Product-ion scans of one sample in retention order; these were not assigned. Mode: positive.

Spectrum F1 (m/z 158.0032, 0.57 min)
mass/charge Abund %
=======================
78.9973     25
97.0077     44
106.9920    100
125.0026    99
129.9790    3

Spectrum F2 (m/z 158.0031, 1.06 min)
mass/charge Abund %
=======================
78.9972     27
97.0077     47
106.9920    100
125.0026    100
129.9789    3
130.0077    3

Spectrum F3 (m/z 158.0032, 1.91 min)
mass/charge Abund %
=======================
78.9973     23
97.0077     41
106.9920    100
125.0026    94

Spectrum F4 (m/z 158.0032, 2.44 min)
mass/charge Abund %
=======================
78.9973     20
97.0077     44
106.9920    100
125.0026    100
130.0079    4
158.0035    3

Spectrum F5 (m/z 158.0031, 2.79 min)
mass/charge Abund %
=======================
78.9973     24
97.0077     53
106.9920    99
125.0026    100
130.0084    4
148.0188    3

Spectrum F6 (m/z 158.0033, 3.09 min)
mass/charge Abund %
=======================
78.9973     25
97.0077     49
106.9920    100
125.0026    92
130.0079    4
158.0030    4

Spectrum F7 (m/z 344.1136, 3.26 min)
mass/charge Abund %
=======================
54.2084     4
57.1446     4
64.7883     5
66.7716     5
78.3495     11
78.3535     7
80.3905     5
146.3078    6
298.0712    12
313.4119    19
316.0822    100

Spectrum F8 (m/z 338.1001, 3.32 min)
mass/charge Abund %
=======================
60.9643     4
110.9977    5
273.2445    5
320.0904    16
338.1007    100

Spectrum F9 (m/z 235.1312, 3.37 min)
mass/charge Abund %
=======================
69.9162     6
119.0440    6
235.1308    100

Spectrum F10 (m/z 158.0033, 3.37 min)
mass/charge Abund %
=======================
78.9973     25
97.0077     50
106.9920    100
125.0026    86
130.0079    3

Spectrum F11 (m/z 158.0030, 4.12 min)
mass/charge Abund %
=======================
57.0703     4
78.9973     22
97.0076     46
102.0915    20
106.9920    100
125.0026    90
130.0070    3
148.0190    3

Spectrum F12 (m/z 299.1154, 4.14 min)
mass/charge Abund %
=======================
268.0970    100
286.1075    37
299.1153    15

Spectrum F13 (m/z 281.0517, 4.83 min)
mass/charge Abund %
=======================
59.0085     14
73.0473     15
82.9451     44
91.0575     23
159.8674    17
178.0724    14
265.0204    15
266.9991    33
281.0517    100

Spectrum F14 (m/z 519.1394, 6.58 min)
mass/charge Abund %
=======================
52.0411     5
73.0473     15
91.0574     24
115.1143    7
149.0452    35
167.0555    33
239.0954    11
281.0510    23
283.0292    9
299.0625    100
300.0647    9
344.9781    12

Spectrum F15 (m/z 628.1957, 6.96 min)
mass/charge Abund %
=======================
73.0472     79
91.0575     100
149.0451    18
167.0555    12
223.0643    60
225.0430    43
268.9786    17
281.0516    13
285.0098    73
299.0622    52
355.0704    87
356.0713    10
359.0284    18
371.1012    19

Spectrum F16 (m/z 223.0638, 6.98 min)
mass/charge Abund %
=======================
55.0127     14
96.8606     15
104.8568    20
148.8766    19
223.0632    100

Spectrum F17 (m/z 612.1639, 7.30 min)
mass/charge Abund %
=======================
73.0473     9
91.0573     9
149.9642    6
223.0646    45
223.2040    7
225.0428    19
242.2401    7
281.0531    15
285.0102    20
297.0837    17
299.0621    100
355.0700    37

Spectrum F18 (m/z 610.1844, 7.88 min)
mass/charge Abund %
=======================
73.0472     84
91.0575     97
149.0449    29
167.0556    29
221.0844    40
239.0951    49
268.9792    15
281.0508    11
285.0098    69
299.0620    44
344.9765    6
355.0703    100
373.0799    6
418.9956    6

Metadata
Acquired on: Q Exactive
Study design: Untargeted LC-MS/MS profiling of plasma from patients with osteoarthritis. The runs are individual patient samples together with pooled QC and blanks, with no comparison groups.
Run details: run type: pooled QC
Project: 05122022 Osteoarthritis plasma
Repository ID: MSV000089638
